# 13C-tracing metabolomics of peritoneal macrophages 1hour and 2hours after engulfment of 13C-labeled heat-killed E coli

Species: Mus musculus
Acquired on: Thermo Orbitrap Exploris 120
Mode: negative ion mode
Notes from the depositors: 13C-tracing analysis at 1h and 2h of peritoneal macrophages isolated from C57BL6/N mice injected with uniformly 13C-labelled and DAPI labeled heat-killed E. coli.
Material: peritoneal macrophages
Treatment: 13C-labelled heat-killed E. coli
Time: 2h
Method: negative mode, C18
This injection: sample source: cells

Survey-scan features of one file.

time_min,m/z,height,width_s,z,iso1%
1.75,361.150,4.0e5,1,1,15
1.75,243.124,2.5e5,4,1,16
1.75,159.103,1.7e5,2,-,-
1.75,185.075,1.1e5,2,-,-
1.75,213.880,9.3e4,6,-,-
1.75,162.839,9.0e4,6,-,-
1.76,173.118,4.2e5,4,1,11
1.76,183.103,3.0e5,2,1,11
1.76,280.000,1.3e5,5,-,-
1.76,160.842,1.1e5,5,-,-
1.76,177.903,7.7e4,7,-,-
1.76,275.150,6.1e4,6,-,-
1.76,273.171,5.2e4,4,-,-
1.76,127.001,4.9e5,9,-,-
1.76,287.150,1.7e5,3,-,-
1.76,295.122,1.3e5,1,-,-
1.76,257.139,1.3e5,6,-,-
1.76,192.083,1.1e5,2,-,-
1.76,213.113,9.6e4,6,-,-
1.76,403.197,9.6e4,2,-,-
1.76,461.167,9.4e4,2,-,-
1.76,177.968,9.0e4,43,-,-
1.76,237.111,7.2e4,1,-,-
1.76,341.160,6.4e4,2,-,-
1.77,141.017,4.6e5,8,-,-
1.77,214.145,4.2e5,2,1,12
1.77,297.171,1.4e5,2,-,-
1.77,201.077,8.3e4,5,-,-
1.77,227.041,7.9e4,2,-,-
1.77,173.037,7.6e4,2,-,-
1.77,244.985,6.4e4,2,-,-
1.77,126.965,4.7e5,8,-,-
1.77,227.129,2.6e5,7,-,-
1.77,262.033,1.9e5,6,-,-
1.77,157.069,9.2e4,4,-,-
1.77,165.056,6.2e4,3,-,-
1.77,181.087,5.9e4,4,-,-
1.78,80.917,4.1e5,8,-,-
1.78,234.064,2.4e5,2,-,-
1.78,239.129,1.4e5,2,-,-
1.78,211.098,9.1e4,4,-,-
1.78,224.056,7.4e4,2,-,-
1.78,323.000,6.8e4,5,-,-
1.78,328.974,6.2e4,5,-,-
1.78,197.020,5.6e4,2,-,-
1.78,195.139,5.5e4,1,-,-
1.78,199.090,5.4e4,2,-,-
1.78,236.096,3.6e5,2,-,-
1.78,242.070,1.0e5,3,-,-
1.78,241.574,2.7e5,2,-,-
1.78,290.028,2.1e5,7,-,-
1.78,289.129,1.4e5,4,-,-
1.78,358.977,6.9e4,4,-,-
1.78,505.134,5.5e4,1,-,-
1.78,247.119,5.2e4,2,-,-
1.78,227.093,5.2e4,9,-,-
1.79,247.072,1.7e5,2,2,30
1.79,483.152,1.5e5,2,1,30
1.79,380.051,1.5e5,4,-,-
1.79,317.124,1.2e5,4,-,-
1.79,115.921,1.2e5,9,-,-
1.79,171.066,1.1e5,3,-,-
1.79,269.140,1.1e5,5,-,-
1.79,255.124,8.3e4,9,-,-
1.79,331.140,7.6e4,10,-,-
1.79,163.840,6.6e4,9,-,-
1.79,168.103,6.6e4,3,-,-
1.79,145.027,5.9e4,6,-,-
1.79,245.176,5.5e4,4,-,-
1.79,441.198,5.4e4,2,-,-
1.79,249.078,5.4e5,2,2,28
1.79,78.919,4.1e5,6,-,-
1.79,322.000,3.7e5,5,-,-
1.79,189.077,3.6e5,1,-,-
1.79,261.026,3.5e5,8,-,-
1.79,185.082,3.2e5,3,-,-
1.79,281.143,2.7e5,2,-,-
1.79,417.213,2.2e5,2,-,-
1.79,87.009,2.2e5,6,-,-
1.79,245.139,2.1e5,2,-,-
1.79,365.939,1.6e5,6,-,-
1.79,399.919,1.2e5,6,-,-
1.79,687.272,1.1e5,2,-,-
1.79,143.071,1.0e5,17,-,-
1.79,217.010,9.4e4,2,-,-
1.79,253.047,7.1e4,2,-,-
1.79,483.163,5.9e4,1,-,-
1.79,407.131,5.6e4,2,-,-
1.79,284.103,5.2e4,2,-,-
1.80,302.073,4.5e5,6,-,-
1.80,519.149,4.3e5,2,1,20
1.80,357.977,3.4e5,6,-,-
1.80,101.024,2.4e5,19,-,-
1.80,363.943,1.8e5,7,-,-
1.80,434.991,1.4e5,4,-,-
1.80,343.140,1.1e5,4,-,-
1.80,113.061,9.9e4,15,-,-
1.80,329.161,8.0e4,4,-,-
1.80,484.108,8.0e4,3,-,-
1.80,244.023,7.8e4,7,-,-
1.80,737.252,7.3e4,2,-,-
1.80,281.997,5.6e4,5,-,-
1.80,194.906,3.4e5,9,-,-
1.80,959.525,2.3e5,4,-,-
1.80,268.983,1.5e5,1,-,-
1.80,359.974,1.3e5,6,-,-
1.80,289.166,8.6e4,3,-,-
1.80,532.074,7.5e4,4,-,-
1.80,172.958,7.1e4,3,-,-
1.80,223.101,7.1e4,4,-,-
1.80,378.021,7.0e4,4,-,-
1.80,389.146,6.9e4,2,-,-
1.80,87.045,6.1e4,4,-,-
1.80,268.072,5.9e4,5,-,-
1.80,377.076,5.7e4,2,-,-
1.80,436.988,5.7e4,4,-,-
1.80,165.837,5.7e4,6,-,-
1.80,305.124,5.5e4,3,-,-
1.80,968.023,5.3e4,4,-,-
1.81,276.058,5.5e5,6,-,-
1.81,257.103,4.7e5,3,-,-
1.81,300.043,3.8e5,4,-,-
1.81,340.002,3.3e5,5,-,-
1.81,363.060,2.7e5,4,-,-
1.81,102.957,1.9e5,11,-,-
1.81,175.080,1.7e5,4,-,-
1.81,241.108,1.5e5,4,-,-
1.81,115.040,1.5e5,31,-,-
1.81,511.183,1.4e5,2,-,-
1.81,66.010,1.3e5,120,-,-
1.81,279.127,1.0e5,4,-,-
1.81,151.040,9.1e4,7,-,-
1.81,337.009,8.0e4,5,-,-
1.81,562.085,7.9e4,5,-,-
1.81,199.098,7.7e4,15,-,-
1.81,568.051,7.7e4,5,-,-
1.81,958.517,7.6e4,5,2,128
1.81,104.954,7.4e4,10,-,-
1.81,312.973,7.0e4,1,-,-
1.81,262.026,6.8e4,9,-,-
1.81,361.063,6.6e4,2,-,-
1.81,570.048,6.3e4,3,-,-
1.81,209.085,6.3e4,3,-,-
1.81,203.092,6.1e4,12,-,-
1.81,341.109,5.8e4,9,-,-
1.81,256.086,5.7e4,2,-,-
1.81,195.103,5.7e4,3,-,-
1.81,359.208,5.2e4,4,-,-
1.81,171.028,5.2e4,3,-,-
1.81,89.024,2.9e5,15,-,-
1.81,301.166,2.6e5,2,-,-
1.81,317.161,2.0e5,4,-,-
1.81,406.130,1.9e5,7,-,-
1.81,307.065,1.6e5,6,-,-
1.81,259.191,1.4e5,2,-,-
1.81,259.155,1.2e5,4,-,-
1.81,521.119,1.2e5,4,-,-
1.81,427.219,8.2e4,4,-,-
1.81,303.145,7.9e4,9,-,-
1.81,387.115,7.8e4,13,-,-
1.81,961.030,6.9e4,2,-,-
1.81,363.166,6.0e4,4,-,-
1.81,357.025,6.0e4,4,-,-
1.81,71.271,5.7e4,1,-,-
1.81,279.160,5.5e4,2,-,-
1.81,291.145,5.4e4,5,-,-
1.82,301.041,3.2e5,5,-,-
1.82,416.980,1.4e5,6,-,-
1.82,273.127,1.3e5,2,-,-
1.82,498.290,9.2e4,1,-,-
1.82,329.110,7.6e4,5,-,-
1.82,97.066,6.9e4,3,-,-
1.82,435.020,6.3e4,5,-,-
1.82,384.968,6.0e4,5,-,-
1.82,161.046,5.6e4,8,-,-
1.82,267.073,5.3e5,5,1,11
1.82,377.022,3.6e5,4,-,-
1.82,241.145,3.1e5,3,1,22
1.82,262.096,1.8e5,2,-,-
1.82,341.001,1.3e5,6,-,-
1.82,333.156,1.3e5,3,-,-
1.82,222.067,1.1e5,5,-,-
1.82,197.082,7.2e4,3,-,-
1.82,258.106,7.2e4,4,-,-
1.82,379.018,7.0e4,4,-,-
1.82,301.202,7.0e4,2,-,-
1.82,375.202,6.7e4,3,-,-
1.82,76.969,6.4e4,5,-,-
1.82,313.129,6.1e4,5,-,-
1.82,449.130,5.9e4,3,-,-
1.82,319.140,5.8e4,4,-,-
1.82,457.203,5.7e4,3,-,-
1.82,403.197,5.2e4,3,-,-
1.83,297.065,1.6e5,6,-,-
1.83,321.081,1.3e5,5,-,-
1.83,281.088,1.2e5,5,-,-
1.83,381.048,8.8e4,5,-,-
1.83,345.156,8.5e4,5,-,-
1.83,303.991,7.5e4,6,-,-
1.83,78.919,5.0e5,2,-,-
1.83,362.970,2.2e5,2,-,-
1.83,121.030,2.0e5,13,-,-
1.83,146.025,1.9e5,4,-,-
1.83,305.161,1.5e5,4,-,-
1.83,367.032,1.5e5,5,-,-
1.83,249.153,1.4e5,2,-,-
1.83,343.125,1.2e5,5,-,-
1.83,633.149,1.1e5,1,-,-
1.83,596.220,1.0e5,2,-,-
1.83,503.108,8.9e4,5,-,-
1.83,482.254,8.7e4,3,2,65
1.83,412.998,8.6e4,3,-,-
1.83,351.052,8.2e4,6,-,-
1.83,357.014,7.7e4,6,-,-
1.83,265.093,7.0e4,6,-,-
1.83,208.984,6.9e4,4,-,-
1.83,321.156,6.1e4,5,-,-
1.83,357.003,6.0e4,4,-,-
1.83,318.980,3.4e5,2,-,-
1.83,773.309,1.6e5,2,-,-
1.83,569.201,1.5e5,2,-,-
1.83,225.113,1.3e5,4,-,-
1.83,601.212,1.1e5,1,-,-
1.83,315.145,1.0e5,6,-,-
1.83,261.098,8.0e4,2,-,-
1.83,279.055,6.2e4,2,-,-
1.84,215.092,4.5e5,2,1,16
1.84,279.048,2.3e5,5,-,-
1.84,347.047,1.0e5,8,-,-
1.84,223.125,9.7e4,9,-,-
1.84,377.086,8.0e4,10,-,-
1.84,179.071,7.2e4,2,-,-
1.84,395.193,6.1e4,2,-,-
1.84,319.176,5.7e4,5,-,-
1.84,269.103,5.2e4,2,-,-
1.84,135.045,2.5e5,3,-,-
1.84,306.991,1.4e5,5,-,-
1.84,129.056,1.3e5,22,-,-
1.84,271.119,1.1e5,2,-,-
1.84,277.058,1.0e5,5,-,-
1.84,304.990,8.6e4,10,-,-
1.84,407.192,7.9e4,2,-,-
1.84,86.025,5.8e4,8,-,-
1.84,379.197,5.3e4,1,-,-
1.85,447.134,2.9e5,2,-,-
1.85,115.076,1.7e5,7,-,-
1.85,155.071,1.5e5,8,-,-
1.85,363.202,1.4e5,2,-,-
1.85,273.171,1.1e5,5,-,-
1.85,359.171,1.0e5,12,-,-
1.85,127.040,6.6e4,7,-,-
1.85,118.924,6.4e4,10,-,-
1.85,421.187,1.0e5,1,-,-
1.85,360.065,9.7e4,6,-,-
1.85,373.187,9.3e4,8,-,-
1.85,101.061,8.0e4,11,-,-
1.85,223.128,6.7e4,2,-,-
1.85,297.171,5.7e4,2,-,-
1.86,412.966,4.9e5,2,-,-
1.86,482.262,2.3e5,1,-,-
1.86,278.153,2.0e5,2,-,-
1.86,300.135,1.8e5,2,-,-
1.86,342.101,1.5e5,2,-,-
1.86,267.160,1.5e5,3,-,-
1.86,271.155,1.3e5,6,-,-
1.86,99.045,1.3e5,5,-,-
1.86,253.108,1.1e5,4,-,-
1.86,324.179,9.8e4,2,-,-
1.86,403.234,8.1e4,4,-,-
1.86,300.992,7.0e4,9,-,-
1.86,73.029,5.8e4,6,-,-
1.86,385.170,5.4e4,5,-,-
1.86,398.970,5.3e4,4,-,-
1.86,317.037,5.3e4,4,-,-
1.86,368.977,3.0e5,2,-,-
1.86,310.164,2.9e5,2,-,-
1.86,165.041,2.3e5,2,-,-
1.86,346.049,1.5e5,5,-,-
1.86,239.086,1.4e5,2,-,-
1.86,349.073,1.4e5,9,-,-
1.86,264.158,1.2e5,2,-,-
1.86,301.129,9.1e4,9,-,-
1.86,419.247,9.1e4,9,-,-
1.86,573.292,8.8e4,1,-,-
1.86,297.036,6.7e4,5,-,-
1.86,435.202,6.5e4,2,-,-
1.86,87.045,6.2e4,4,-,-
1.87,238.098,1.7e5,6,-,-
1.87,201.113,1.6e5,2,-,-
1.87,401.916,1.3e5,6,-,-
1.87,361.150,1.3e5,3,-,-
1.87,327.164,1.2e5,3,-,-
1.87,94.981,1.1e5,10,-,-
1.87,225.150,9.4e4,5,-,-
1.87,213.056,9.0e4,2,-,-
1.87,302.132,8.8e4,2,-,-
1.87,487.255,8.4e4,1,-,-
1.87,125.900,7.5e4,5,-,-
1.87,163.076,6.8e4,3,-,-
1.87,641.091,6.3e4,10,-,-
1.87,201.150,5.7e5,2,1,16
1.87,223.118,3.3e5,10,-,-
1.87,167.837,1.0e5,10,-,-
1.87,425.071,7.5e4,8,-,-
1.87,68.807,7.3e4,1,-,-
1.87,349.203,6.1e4,3,-,-
1.87,253.093,4.3e5,8,-,-
1.87,347.171,1.8e5,3,-,-
1.87,387.203,1.0e5,8,-,-
1.88,92.928,2.5e5,11,-,-
1.88,144.046,1.6e5,2,-,-
1.88,263.129,1.4e5,2,-,-
1.88,146.966,1.2e5,15,-,-
1.88,320.190,1.1e5,2,-,-
1.88,325.239,7.7e4,1,-,-
1.88,339.164,7.3e4,2,-,-
1.88,287.114,6.3e4,8,-,-
1.88,343.159,5.7e4,2,-,-
1.88,223.028,5.4e4,2,-,-
1.88,335.021,3.8e5,7,1,13
1.88,182.989,2.8e5,4,-,-
1.88,94.925,1.7e5,8,-,-
1.88,265.142,1.5e5,2,-,-
1.88,482.255,7.9e4,3,-,-
1.88,159.939,6.5e4,4,-,-
1.88,244.138,5.3e4,2,-,-
1.89,209.155,2.3e5,2,-,-
1.89,295.137,1.2e5,2,-,-
1.89,201.906,1.2e5,6,-,-
1.89,587.307,1.2e5,2,-,-
1.89,239.129,1.1e5,5,-,-
1.89,209.103,9.9e4,10,-,-
1.89,303.181,8.6e4,8,-,-
1.89,341.179,8.6e4,2,-,-
1.89,371.207,8.1e4,6,-,-
1.89,366.217,6.1e4,2,-,-
1.89,127.040,6.1e4,3,-,-
1.89,357.192,5.2e4,8,-,-
1.89,295.086,3.6e5,9,-,-
1.89,305.033,1.1e5,11,-,-
1.89,462.963,9.7e4,1,-,-
1.89,449.130,9.5e4,5,-,-
1.89,476.979,8.2e4,1,-,-
1.89,401.218,7.2e4,7,-,-
1.89,205.107,5.7e4,4,-,-
1.89,254.093,5.4e4,6,-,-
1.90,208.109,2.6e5,9,-,-
1.90,287.223,1.5e5,4,-,-
1.90,119.947,1.3e5,14,-,-
1.90,392.977,1.1e5,2,-,-
1.90,284.103,1.1e5,9,-,-
1.90,169.834,9.7e4,6,-,-
1.90,211.134,9.6e4,12,-,-
1.90,325.166,5.8e4,2,-,-
1.90,403.197,5.8e4,4,-,-
1.90,534.985,2.8e5,1,-,-
1.90,273.075,2.5e5,6,-,-
1.90,506.990,1.7e5,1,-,-
1.90,256.846,1.7e5,4,-,-
1.90,208.105,1.4e5,11,-,-
1.90,283.137,1.4e5,2,-,-
1.90,442.993,9.0e4,1,-,-
1.90,176.884,6.9e4,7,-,-
1.90,361.062,6.6e4,4,-,-
1.90,325.203,6.2e4,5,-,-
1.90,74.025,6.0e4,12,-,-
1.90,229.108,5.8e4,2,-,-
1.91,138.020,3.6e5,3,-,-
1.91,313.115,2.6e5,7,-,-
1.91,255.822,1.5e5,5,-,-
1.91,275.072,1.3e5,6,-,-
1.91,329.197,1.2e5,4,-,-
1.91,185.155,5.4e4,8,-,-
1.91,129.092,3.5e5,5,-,-
1.91,601.323,2.6e5,2,1,40
1.91,351.217,1.5e5,6,-,-
1.91,285.101,9.8e4,7,-,-
1.91,238.913,7.4e4,4,-,-
1.91,332.174,7.2e4,2,-,-
1.92,282.207,4.2e5,2,-,-
1.92,118.927,2.1e5,10,-,-
1.92,257.819,1.3e5,6,-,-
1.92,289.070,1.2e5,6,-,-
1.92,256.192,1.1e5,2,-,-
1.92,196.134,6.0e4,1,-,-
1.92,375.271,5.9e4,3,-,-
1.92,375.203,5.4e4,3,-,-
1.92,329.233,4.3e5,2,1,26
1.92,619.289,2.7e5,2,1,27
1.92,309.153,1.9e5,3,-,-
1.92,174.887,1.8e5,9,-,-
1.92,177.092,1.8e5,2,-,-
1.92,145.051,7.0e4,10,-,-
1.92,329.176,6.0e4,2,-,-
1.92,222.121,4.5e5,9,-,-
1.92,194.987,3.4e5,2,-,-
1.92,277.144,3.2e5,2,-,-
1.92,150.002,1.9e5,2,-,-
1.92,255.160,1.4e5,5,-,-
1.92,490.130,1.3e5,4,-,-
